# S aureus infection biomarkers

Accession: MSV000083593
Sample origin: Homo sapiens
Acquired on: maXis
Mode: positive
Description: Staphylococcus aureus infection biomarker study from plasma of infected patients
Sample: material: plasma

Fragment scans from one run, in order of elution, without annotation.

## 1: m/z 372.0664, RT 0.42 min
372.0687:8 221.0016:14 197.0361:12 196.0344:100 191.0296:3 160.9809:3 134.9995:6 104.9912:2

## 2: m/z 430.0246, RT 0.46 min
373.0664:6 372.0634:52 228.0146:4 221.0044:29 210.0486:12 197.0385:12 196.0330:100 191.0441:6 159.0045:5 104.9917:6

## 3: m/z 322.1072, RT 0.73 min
244.0495:25 226.0384:100 208.0274:57 190.0184:15 180.0469:18 174.0509:55 171.0443:16 153.0706:19 152.0695:84 110.0606:29

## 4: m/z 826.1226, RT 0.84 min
624.0431:2 623.0323:12 622.0284:100 540.0005:2 206.0997:2 205.0958:12 189.0738:5 188.0695:41 159.0897:3 146.0585:4

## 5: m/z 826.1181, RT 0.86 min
624.0302:2 623.0313:16 622.0291:100 540.0033:3 205.0966:10 189.0719:5 188.0698:45 146.0607:3

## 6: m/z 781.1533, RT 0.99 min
622.0225:11 162.1458:3 161.1371:12 160.1337:100 143.1089:9 142.1221:41 125.0934:6 97.1070:3

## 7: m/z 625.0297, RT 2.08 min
623.0322:33 622.0294:100 558.0146:6 541.0070:4 540.0054:16 477.9900:6 475.9954:3 455.9895:4 393.9705:4 331.9541:3

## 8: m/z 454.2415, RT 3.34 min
278.2234:9 260.1977:16 222.0999:7 215.1441:9 204.0807:5 165.0942:4 147.0763:6 135.0802:11 122.0660:6 121.0638:100

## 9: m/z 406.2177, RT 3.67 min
404.2241:52 279.1042:48 277.0991:72 234.0734:51 233.0712:100 225.0582:59 185.9978:48 181.0408:48 140.0759:48 133.0855:58

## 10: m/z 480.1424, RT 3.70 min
480.1408:10 287.1040:7 286.0984:8 267.2113:6 232.0557:8 216.0433:40 215.0484:15 214.0455:100 172.0693:9 159.0263:6

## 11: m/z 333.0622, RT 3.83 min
283.1067:15 255.1125:15 242.0993:18 241.0968:100 240.0898:17 229.0953:11 227.1162:14 226.0736:34 213.1010:17 212.0936:14

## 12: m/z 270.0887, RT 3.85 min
200.0279:20 198.0313:62 180.0202:38 162.0556:18 162.0087:37 146.0583:27 145.0499:17 140.9911:23 138.9947:100 125.0133:17

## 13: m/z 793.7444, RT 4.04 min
763.9393:16 514.1757:30 443.1371:22 339.2005:40 284.1219:52 231.0617:15 213.0855:100 211.1418:22 185.0913:15 183.1477:30

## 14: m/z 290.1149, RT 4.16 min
216.0412:56 215.0476:10 214.0431:100 199.0214:13 181.9940:8 167.0449:11 162.0493:9 150.0225:9 131.0700:11 115.0510:8

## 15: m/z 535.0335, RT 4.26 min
348.9773:56 346.9808:9 319.9876:13 304.9860:9 303.9907:20 302.9894:100 301.9810:14 293.9577:14 189.0771:9 188.0732:34

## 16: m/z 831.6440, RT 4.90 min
376.1851:17 344.2080:33 343.2090:100 328.2233:31 272.1706:18 245.1260:20 217.1343:16 215.1380:30 187.1428:35 120.0823:23

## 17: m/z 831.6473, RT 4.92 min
344.2014:16 343.2077:100 328.2192:22 272.1725:25 247.1458:18 217.1364:20 216.1428:14 215.1386:66 187.1420:39 120.0809:31

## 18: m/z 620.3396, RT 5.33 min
558.0154:32 540.0059:100 477.9886:43 475.9961:27 457.9827:8 455.9884:19 415.9745:15 413.9788:16 393.9691:26 331.9537:13

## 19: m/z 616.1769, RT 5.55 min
616.1760:100 614.1829:7 559.1729:4 558.1672:16 557.1634:56 555.1722:2 543.1464:1 498.1514:4

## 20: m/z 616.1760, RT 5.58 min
616.1763:100 614.1808:6 559.1703:3 558.1658:19 557.1633:54 556.1715:1 555.1665:4 543.1461:1 498.1475:3

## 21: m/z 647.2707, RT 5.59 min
647.2751:12 443.1815:7 441.1638:13 327.1342:7 301.1176:6 300.1410:19 299.1383:100 255.1142:6 205.0966:6 190.0857:8

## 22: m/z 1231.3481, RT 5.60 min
1231.3522:33 1229.3451:5 617.1761:16 616.1739:51 615.1700:100 613.1657:7 597.1512:6 572.1814:9 571.1819:19 416.2197:5

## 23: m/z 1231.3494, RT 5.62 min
1231.3617:25 617.1804:21 616.1735:44 615.1693:100 614.1725:6 613.1650:9 598.1575:8 572.1773:20 571.1726:23 416.2090:7

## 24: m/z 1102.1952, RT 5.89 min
440.2123:19 417.2205:21 416.2143:100 398.2019:22 270.1419:23 248.1247:49 216.0973:17 147.0764:17 136.0743:38 120.0804:33

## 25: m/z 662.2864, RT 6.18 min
662.2916:6 457.1979:13 455.1829:12 427.1830:6 341.1478:7 315.1339:13 314.1571:20 313.1547:100 255.1106:13 190.0847:7

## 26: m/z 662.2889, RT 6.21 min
457.1944:20 455.1807:11 341.1473:12 315.1332:10 314.1583:35 313.1550:100 255.1126:18 190.0828:10 184.0711:14 129.1016:11

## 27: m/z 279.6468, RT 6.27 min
240.0974:32 216.9804:58 198.9665:28 190.9645:42 185.0753:21 184.0724:100 172.9519:26 124.9987:71 104.1056:22 86.0974:18

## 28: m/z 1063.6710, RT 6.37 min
1063.6738:10 545.3415:23 544.3381:89 543.3237:13 542.3209:37 521.3405:24 520.3384:100 483.2462:18 184.0726:61 104.1066:39

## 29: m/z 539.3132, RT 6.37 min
502.3293:12 484.2495:6 483.2468:100 473.1953:9 337.2733:26 337.2036:9 184.0714:21 176.9916:4 146.9811:21 104.1064:47

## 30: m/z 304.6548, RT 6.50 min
228.9796:18 216.9771:33 190.9625:21 184.0722:100 172.9534:12 154.9427:9 149.0135:13 136.9297:9 112.9900:9 104.1071:57

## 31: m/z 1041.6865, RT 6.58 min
1041.6849:18 548.3602:5 547.3574:28 546.3541:96 528.3445:5 497.3425:24 496.3384:100 478.3290:6 184.0726:46 104.1063:23

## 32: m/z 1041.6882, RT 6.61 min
1041.6917:14 547.3591:23 546.3538:76 544.3389:22 522.3517:19 518.3217:25 497.3401:20 496.3394:82 184.0724:100 104.1068:33

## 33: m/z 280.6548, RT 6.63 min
240.0974:17 216.9759:31 190.9611:37 184.0736:100 172.9517:19 136.9286:18 124.9994:42 112.9909:21 104.1060:38 86.0978:16

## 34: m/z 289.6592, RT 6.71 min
274.0096:23 256.0025:100 240.0973:25 232.9463:29 214.9418:92 196.9319:18 188.9251:30 184.0733:68 124.9992:30 104.1054:26

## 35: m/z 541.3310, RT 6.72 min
504.3442:14 486.2659:5 485.2627:100 475.2119:10 339.2890:27 240.0999:6 216.9790:5 184.0735:12 146.9807:17 104.1064:53

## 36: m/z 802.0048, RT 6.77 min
745.4719:6 545.3534:6 544.3396:9 504.3535:8 485.2631:11 184.0730:100 146.9801:10 125.0032:6 105.1122:8 104.1063:36

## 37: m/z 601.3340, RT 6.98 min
342.3100:27 341.3042:100 317.0606:4 267.2743:4 184.0730:38 155.0123:15 109.0979:4 104.1059:7 101.0607:3 98.9848:5

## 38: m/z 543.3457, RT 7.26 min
506.3600:11 488.2845:5 487.2781:100 341.3037:27 300.0653:5 299.0614:7 216.9778:9 184.0725:16 146.9810:29 104.1067:59

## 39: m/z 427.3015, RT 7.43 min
427.3013:100 337.2136:12 264.2651:11 198.9661:8 198.9395:8 184.0719:10 181.0271:7 154.9966:9 105.0676:6 86.0961:7

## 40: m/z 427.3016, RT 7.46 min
427.3033:100 337.2119:14 265.2598:6 264.2677:7 264.2300:6 258.0449:7 184.0715:14 172.9467:5 165.0872:9 125.0018:6

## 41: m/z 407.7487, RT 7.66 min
335.1587:5 265.2715:6 264.2680:27 262.2532:20 185.0762:11 184.0729:100 174.9951:6 163.0166:14 124.9985:7 86.0949:5

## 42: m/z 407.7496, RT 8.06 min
335.1657:6 264.2673:19 262.2511:7 215.0200:5 203.0217:7 189.0107:8 184.0726:100 181.0253:5 163.0155:12 124.9995:20

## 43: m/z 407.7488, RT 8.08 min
352.1737:6 334.1694:7 265.2690:7 264.2686:29 262.2557:12 189.0065:17 184.0725:100 181.0272:9 163.0154:9 125.0004:16

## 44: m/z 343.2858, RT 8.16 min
266.2745:3 264.2684:60 201.1336:4 185.0748:8 184.0723:100 184.0410:7 135.1213:4 124.9981:25 121.0935:4 86.0963:5

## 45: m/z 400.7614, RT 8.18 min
337.2050:10 273.9937:8 264.2706:11 262.2607:8 189.0025:7 185.0762:7 184.0726:100 172.9849:7 124.9994:9 95.0868:10

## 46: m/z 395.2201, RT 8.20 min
191.0018:32 189.0055:80 177.0041:43 176.9858:31 174.9901:100 173.0094:39 170.9962:26 158.9928:28 157.0161:28 130.9983:30

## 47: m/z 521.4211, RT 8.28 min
264.2600:7 251.1246:10 223.0626:6 213.0852:5 195.0588:8 184.0719:100 169.0522:5 167.0586:5 124.9991:8 123.0428:6

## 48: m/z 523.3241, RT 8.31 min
523.3239:100 521.3052:6 467.2585:7 465.2536:3 293.1518:3 185.0801:3 184.0724:94 121.0986:3 104.1068:10 97.0657:3

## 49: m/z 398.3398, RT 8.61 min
264.2642:14 263.2575:8 262.2523:12 258.0030:6 243.1785:6 185.0710:7 184.0724:100 175.0105:6 124.9986:21 116.9741:8

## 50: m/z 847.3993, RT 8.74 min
847.3967:79 235.0981:2 186.0761:2 185.0746:3 184.0724:100 165.0623:4 148.0462:3 147.0441:7 145.0700:4 104.1079:2

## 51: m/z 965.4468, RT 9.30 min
965.4424:100 657.3608:2 235.0984:5 192.0760:2 191.0721:3 184.0661:2 149.0453:3 148.0517:4 147.0471:10 145.0692:3

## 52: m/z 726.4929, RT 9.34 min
583.4449:2 429.3708:6 428.3647:11 298.1254:5 205.1224:3 184.0728:36 166.0939:12 165.0909:100 154.0699:2

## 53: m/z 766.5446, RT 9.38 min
627.5290:5 626.5176:6 625.5172:16 623.5002:5 341.3029:2 340.2924:3 339.2892:11 203.1769:3 185.0768:6 184.0724:100

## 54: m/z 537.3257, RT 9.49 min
499.2721:26 421.2246:19 366.1713:22 365.1666:99 310.1064:31 309.1017:100 283.2782:13 282.2781:42 254.0528:11 253.0436:84

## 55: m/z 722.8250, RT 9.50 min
722.8215:7 428.3665:11 239.0956:4 185.0716:7 184.0725:100 165.0890:68 147.0468:6 145.0688:5 98.9841:4 86.0948:6

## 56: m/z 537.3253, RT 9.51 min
499.2735:27 366.1755:32 365.1672:92 310.1108:23 309.1050:100 283.2788:17 282.2787:70 282.2502:16 254.0483:13 253.0418:97

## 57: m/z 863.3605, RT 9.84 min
863.3608:100 806.5719:7 621.4785:6 191.0715:9 189.0951:10 184.0702:8 177.1022:6 148.0450:7 147.0475:21 146.9799:7

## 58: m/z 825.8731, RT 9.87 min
825.8806:15 305.9779:6 225.0405:7 191.0728:9 189.0945:10 184.0736:100 177.1132:8 147.0462:14 145.0647:6 121.0316:5

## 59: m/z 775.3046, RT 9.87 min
775.2999:26 386.2674:4 385.2722:14 225.0423:3 189.0953:3 185.0708:4 184.0724:100 133.1013:2 124.9964:2 105.0698:3

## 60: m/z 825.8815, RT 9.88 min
825.8826:18 305.9785:9 191.0726:7 185.0824:8 184.0723:100 147.0435:17 145.0672:10 133.0856:6 104.1053:7 87.0446:8

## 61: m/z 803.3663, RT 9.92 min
803.3691:9 747.4890:9 745.4814:12 621.4846:18 225.0392:6 185.0804:6 184.0730:100 147.0464:10 146.9832:30 145.0681:8

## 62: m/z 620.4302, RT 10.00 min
558.0174:32 541.0072:9 540.0056:100 477.9892:37 475.9940:20 455.9871:27 415.9730:17 413.9767:11 393.9692:20 331.9544:11

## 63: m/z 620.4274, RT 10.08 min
558.0167:39 541.0100:11 540.0069:100 477.9898:38 475.9935:23 455.9862:24 415.9734:13 413.9779:21 393.9704:20 331.9557:10

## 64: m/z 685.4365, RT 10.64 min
685.6100:1 685.4357:100

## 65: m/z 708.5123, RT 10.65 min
664.4651:27 663.4597:46 608.3940:31 607.3916:84 553.3390:7 552.3295:35 551.3269:100 496.2681:30 495.2657:86 439.2057:20

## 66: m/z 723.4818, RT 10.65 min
686.4418:22 685.4355:100 663.4490:15 608.3907:15 607.3894:30 552.3315:10 551.3254:36 496.2634:14 495.2635:33 439.2029:10

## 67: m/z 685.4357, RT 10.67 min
685.4333:100

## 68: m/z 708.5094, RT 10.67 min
664.4543:21 663.4519:55 608.3945:30 607.3898:74 553.3405:7 552.3295:32 551.3297:100 496.2666:28 495.2651:80 439.2013:19

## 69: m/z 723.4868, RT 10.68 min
686.4440:16 685.4354:100 664.4587:8 663.4496:10 608.3997:10 607.3896:28 552.3309:12 551.3292:27 495.2638:34 439.1987:13

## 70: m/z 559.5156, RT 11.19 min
559.5201:100 557.4993:6

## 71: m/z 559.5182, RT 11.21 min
559.5197:100 557.4477:4

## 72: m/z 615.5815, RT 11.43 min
615.5826:100 134.9718:4

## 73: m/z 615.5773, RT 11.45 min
615.5809:100 559.5282:4

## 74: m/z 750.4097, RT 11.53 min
750.4055:4 713.3969:3 712.3873:14 711.3874:34 710.3813:34 709.3865:100 693.3527:5 653.3177:3 243.0613:3 181.0831:3

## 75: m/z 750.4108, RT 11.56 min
713.3833:2 712.3835:12 711.3818:51 711.3011:2 710.3808:50 709.3792:100 693.3445:4 147.1128:2 144.9879:2

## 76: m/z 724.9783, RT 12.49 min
724.9771:9 713.9482:10 711.9631:20 703.9629:45 702.9608:28 701.9608:100 685.9431:10 683.9485:18 681.9521:17 582.0151:13
